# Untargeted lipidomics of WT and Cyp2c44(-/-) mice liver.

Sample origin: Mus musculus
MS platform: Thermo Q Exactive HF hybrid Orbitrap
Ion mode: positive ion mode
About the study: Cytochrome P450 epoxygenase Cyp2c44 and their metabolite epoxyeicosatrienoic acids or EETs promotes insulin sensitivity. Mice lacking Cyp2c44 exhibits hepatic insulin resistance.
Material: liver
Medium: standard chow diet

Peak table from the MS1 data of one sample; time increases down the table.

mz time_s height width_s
267.232 144 2.4e6 11
325.237 145 2.4e6 10
265.216 145 1.3e6 26
345.167 145 1.2e6 7
399.141 146 1.8e6 7
342.264 146 1.7e6 10
356.279 147 2.8e6 11
272.258 147 1.9e6 15
337.237 147 1.2e6 47
339.253 148 1.4e6 12
244.227 150 4.8e6 7
368.243 150 2.3e6 9
300.253 152 5.4e6 12
333.206 152 2.7e6 11
214.253 152 1.0e6 9
273.185 154 2.8e6 12
283.227 154 2.7e6 27
277.180 154 1.1e6 20
436.254 156 4.4e6 15
221.154 156 2.8e6 10
403.233 156 2.2e6 10
420.259 157 6.7e6 13
286.274 158 6.4e6 13
318.264 158 1.7e6 19
313.321 158 1.4e6 15
332.280 162 6.9e6 11
332.243 162 2.4e6 13
363.253 163 1.1e6 22
326.215 165 1.6e6 10
319.227 165 1.2e6 22
312.253 166 1.3e6 9
295.227 167 7.6e6 11
400.306 167 2.6e6 12
383.279 168 1.5e6 11
372.274 171 2.1e6 66
293.175 171 2.0e6 9
325.238 172 1.3e6 21
207.138 175 3.0e6 7
414.321 178 1.2e6 70
327.078 179 3.4e6 8
344.105 179 1.1e6 8
294.207 182 2.2e6 9
221.117 182 1.9e6 9
416.337 182 1.7e6 14
342.300 182 1.6e6 10
277.180 182 1.5e6 10
314.269 183 8.7e6 9
279.232 183 1.7e6 11
370.295 184 1.1e6 48
272.259 186 1.2e6 11
312.290 187 1.6e6 11
327.253 191 2.8e6 11
344.280 191 1.4e6 15
309.243 191 1.1e6 14
311.258 192 1.3e6 13
304.300 193 2.6e6 10
317.211 193 1.3e6 9
566.324 195 4.4e6 8
293.211 196 1.5e6 18
570.283 197 5.4e6 9
203.223 197 2.2e6 88
353.269 200 1.1e6 49
518.323 201 3.5e6 7
524.276 202 2.4e6 8
394.244 202 1.2e6 25
348.238 202 1.1e6 10
221.117 203 6.9e6 8
277.180 203 3.0e6 8
315.136 203 1.7e6 7
203.106 203 1.4e6 8
440.337 203 1.4e6 12
314.233 203 1.2e6 8
298.274 205 3.2e6 10
638.331 206 2.6e6 9
255.232 206 2.1e6 10
566.324 208 1.4e6 8
621.305 208 1.4e6 9
302.305 209 3.7e6 11
546.282 209 1.3e6 9
360.181 211 2.9e6 11
343.154 211 2.8e6 11
319.227 211 2.2e6 9
273.229 211 1.7e6 76
301.216 211 1.2e6 9
570.283 212 2.9e6 8
352.248 212 2.3e6 7
422.326 214 2.1e6 8
428.337 214 1.4e6 52
338.306 214 1.3e6 10
524.276 214 1.2e6 7
372.311 215 8.7e6 17
355.284 215 6.0e6 11
377.266 215 2.0e6 12
267.232 217 4.0e6 16
358.295 217 3.0e6 11
277.180 217 1.6e6 9
370.259 217 1.2e6 9
323.258 217 1.1e6 24
341.269 217 1.1e6 12
310.201 218 6.9e6 8
500.277 218 5.0e6 8
325.274 218 2.0e6 9
427.269 218 1.8e6 16
384.311 219 1.7e6 13
328.248 219 1.0e6 10
367.284 220 1.5e6 9
267.172 221 1.0e7 10
309.279 221 3.5e6 8
211.109 221 1.2e6 8
327.290 221 1.1e6 8
369.227 223 2.3e6 10
398.326 223 2.3e6 10
313.144 223 1.9e6 7
330.264 224 2.1e6 12
300.290 224 1.7e6 8
203.179 225 1.1e6 7
468.308 228 9.1e6 7
343.227 228 3.0e6 8
453.278 228 1.1e6 7
279.232 229 4.7e6 12
388.321 229 2.1e6 8
436.253 229 2.1e6 10
434.236 230 4.4e6 8
451.262 230 2.2e6 6
310.274 230 1.1e6 9
316.321 231 3.5e6 9
544.339 231 1.7e6 6
327.232 232 2.3e6 7
340.230 232 1.4e6 7
303.232 233 6.0e6 8
342.300 233 5.0e6 10
314.305 233 3.5e6 9
325.274 233 1.8e6 19
317.209 233 1.2e6 4
295.227 234 8.8e6 6
416.337 234 3.7e6 16
364.321 234 3.3e6 7
277.216 234 2.1e6 6
568.422 235 2.6e6 8
606.295 236 6.1e6 8
568.107 236 1.1e6 5
1157.652 237 1.6e6 6
571.734 238 2.1e6 6
564.975 238 2.1e6 6
708.490 241 1.8e6 5
412.252 241 1.0e6 6
388.251 242 3.4e6 5
405.278 242 2.7e6 6
374.290 242 1.7e6 12
299.258 242 1.3e6 7
279.159 243 9.6e6 6
360.310 243 4.2e6 7
664.464 243 2.8e6 5
285.221 243 2.3e6 7
378.248 243 1.6e6 6
385.273 244 5.5e6 7
620.438 244 3.4e6 5
548.273 244 2.9e6 7
1576.861 244 2.0e6 5
399.250 244 1.1e6 5
641.368 244 1.1e6 4
314.305 246 6.7e6 6
472.342 246 6.2e6 6
526.515 246 1.3e6 7
576.410 247 3.5e6 5
1019.610 247 2.2e6 5
597.340 247 1.5e6 5
354.300 247 1.4e6 6
523.315 247 1.1e6 9
295.227 248 7.7e6 8
1037.657 248 2.4e6 5
554.322 248 1.9e6 6
277.216 248 1.3e6 8
1093.624 249 4.9e6 6
532.384 249 3.4e6 5
582.295 249 2.4e6 8
547.498 249 2.0e6 5
541.207 249 2.0e6 5
566.321 250 6.1e6 8
590.321 251 6.6e6 5
1135.671 251 6.6e6 5
488.358 251 3.5e6 4
337.273 251 3.1e6 12
606.295 251 2.4e6 5
584.370 251 1.1e6 6
509.287 251 1.1e6 5
1063.672 253 7.8e6 4
444.331 253 2.4e6 6
542.320 254 8.6e6 9
558.295 254 3.1e6 8
1061.655 254 1.5e6 5
971.610 254 1.5e6 4
1299.702 254 1.1e6 10
517.392 255 2.3e6 6
520.566 255 2.3e6 8
520.123 255 2.3e6 8
1560.043 255 1.4e6 6
1300.038 255 1.3e6 7
1559.842 255 1.2e6 8
1559.242 255 1.1e6 3
1559.445 255 1.1e6 10
517.416 257 1.6e6 6
384.347 257 1.2e6 7
1559.644 257 1.0e6 10
303.232 258 8.1e6 18
1027.579 258 7.9e6 5
1051.579 258 5.7e6 5
295.227 258 4.8e6 6
361.273 258 2.5e6 7
1003.578 258 2.4e6 6
523.287 258 2.0e6 5
442.352 259 6.7e6 13
548.273 260 1.4e6 7
414.336 261 8.3e6 5
592.337 262 1.9e6 5
1069.625 262 1.4e6 6
458.384 262 1.4e6 9
566.322 263 7.6e6 5
1087.672 263 3.3e6 5
582.295 263 2.2e6 5
1113.687 263 1.4e6 4
955.579 264 1.4e6 5
367.284 265 1.5e6 12
500.274 265 1.2e6 7
321.279 266 1.2e6 5
332.331 267 4.3e6 6
281.248 269 1.3e6 8
1047.641 270 1.4e6 5
1021.626 271 6.7e6 5
558.295 271 4.3e6 6
520.559 271 1.7e6 7
390.336 272 8.9e6 6
508.339 273 4.4e6 6
369.300 273 3.7e6 6
386.326 273 1.8e6 15
411.347 273 1.2e6 7
1001.657 273 1.1e6 4
282.279 276 8.9e6 11
498.355 276 1.2e6 6
498.283 277 1.0e6 5
506.253 278 1.7e6 5
345.242 279 1.3e6 5
436.254 279 1.2e6 39
500.273 279 1.1e6 6
456.368 279 1.1e6 62
362.269 280 7.1e6 5
604.361 280 1.4e6 9
314.269 280 1.4e6 14
403.232 281 1.1e7 4
420.259 281 2.1e6 9
412.342 281 2.0e6 19
1023.642 281 1.2e6 4
425.214 281 1.1e6 5
528.308 282 8.3e6 5
568.337 282 6.7e6 5
1091.703 282 3.2e6 4
416.352 282 2.2e6 5
440.277 282 1.7e6 7
584.310 282 1.5e6 5
297.243 285 3.1e6 10
398.326 286 1.4e6 5
450.358 288 1.9e6 6
297.279 289 2.5e6 8
383.363 289 2.0e6 9
314.306 289 1.5e6 8
470.384 289 1.4e6 38
596.371 291 6.6e6 4
438.358 291 2.1e6 6
426.358 291 1.9e6 7
302.306 291 1.3e6 6
330.337 292 5.0e6 7
299.258 293 2.2e6 13
383.316 293 1.3e6 7
508.304 294 1.8e6 4
414.358 295 9.4e6 11
528.308 295 7.8e6 5
397.331 295 4.0e6 12
306.264 295 2.6e6 5
440.373 295 2.5e6 8
289.237 295 2.5e6 5
354.337 295 2.2e6 8
419.313 295 1.7e6 12
317.248 295 1.3e6 6
568.338 296 2.9e6 5
485.288 296 1.3e6 5
466.292 297 3.3e6 7
492.311 297 1.1e6 4
570.355 298 8.7e6 6
518.321 298 7.2e6 6
991.673 298 7.0e6 4
309.279 298 6.7e6 10
351.326 298 3.7e6 7
534.295 298 2.4e6 6
369.336 298 1.6e6 6
392.352 300 4.9e6 7
390.267 300 3.0e6 6
424.342 300 2.3e6 7
407.293 300 2.2e6 6
372.311 301 2.6e6 10
506.359 301 2.3e6 5
430.353 301 1.4e6 47
740.436 302 1.8e6 9
754.452 302 1.8e6 8
596.372 303 2.3e6 6
444.368 303 1.3e6 15
504.308 304 9.0e6 7
528.308 305 3.9e6 5
202.216 305 2.8e6 55
342.337 305 1.2e6 9
394.278 306 1.2e6 5
303.232 307 9.6e6 6
256.227 307 4.7e6 4
314.269 307 2.3e6 4
367.321 307 1.6e6 8
534.355 307 1.1e6 5
384.347 308 8.3e6 6
408.324 308 2.8e6 5
313.274 308 1.8e6 6
698.389 309 1.3e6 7
636.388 309 1.3e6 6
317.248 309 1.2e6 6
316.285 309 1.2e6 4
975.643 309 1.1e6 4
367.261 309 1.1e6 10
544.336 310 9.2e6 4
560.311 310 2.7e6 4
966.520 310 2.6e6 12
402.357 310 2.5e6 5
618.395 310 2.5e6 5
528.391 310 1.5e6 5
484.399 310 1.3e6 16
610.372 313 1.2e6 3
496.247 314 1.8e6 6
496.543 315 8.2e6 5
496.122 315 4.4e6 5
494.594 315 2.0e6 8
1487.001 315 5.0e6 5
921.693 315 3.0e6 6
247.913 315 2.2e6 6
247.922 315 1.6e6 6
248.164 315 1.2e6 6
992.555 315 1.0e6 5
492.325 316 5.4e6 5
478.329 316 3.4e6 5
970.627 316 1.5e6 4
475.295 316 1.4e6 4
497.147 316 1.3e6 7
496.272 317 4.7e6 4
1013.656 317 2.6e6 8
1075.693 318 3.7e6 5
530.323 318 2.9e6 5
534.294 319 8.1e6 5
418.367 319 2.2e6 4
341.305 319 2.0e6 5
416.337 319 1.6e6 5
487.353 319 1.5e6 4
658.542 319 1.0e6 272
980.623 320 6.1e6 3
311.294 320 5.5e6 5
572.371 320 4.9e6 4
602.343 320 4.6e6 4
328.321 320 3.8e6 5
584.355 320 1.7e6 5
690.397 320 1.6e6 3
426.392 320 1.4e6 6
388.342 320 1.1e6 5
203.223 320 1.1e6 4
444.368 321 8.0e6 6
966.519 321 3.7e6 13
523.245 321 2.7e6 3
598.388 321 1.5e6 4
1064.644 321 1.3e6 3
337.201 321 1.0e6 3
682.430 322 8.5e6 5
949.626 322 6.6e6 5
1006.639 322 2.4e6 4
933.595 322 1.8e6 5
454.233 322 1.5e6 5
1033.647 322 1.4e6 5
480.156 323 2.7e6 5
379.320 323 2.6e6 10
852.636 323 2.3e6 5
476.273 323 1.9e6 7
847.483 323 1.6e6 5
463.130 323 1.4e6 5
456.697 323 1.1e6 7
451.906 323 1.1e6 7
982.685 324 8.5e6 4
1360.861 324 6.9e6 5
313.273 324 3.9e6 6
482.324 324 3.9e6 5
436.281 324 3.6e6 5
301.216 324 1.7e6 6
451.886 324 1.1e6 5
618.395 324 1.0e6 7
1050.748 325 6.3e6 4
590.381 325 6.0e6 5
551.380 325 1.4e6 6
1428.924 325 1.4e6 5
303.232 326 9.2e6 7
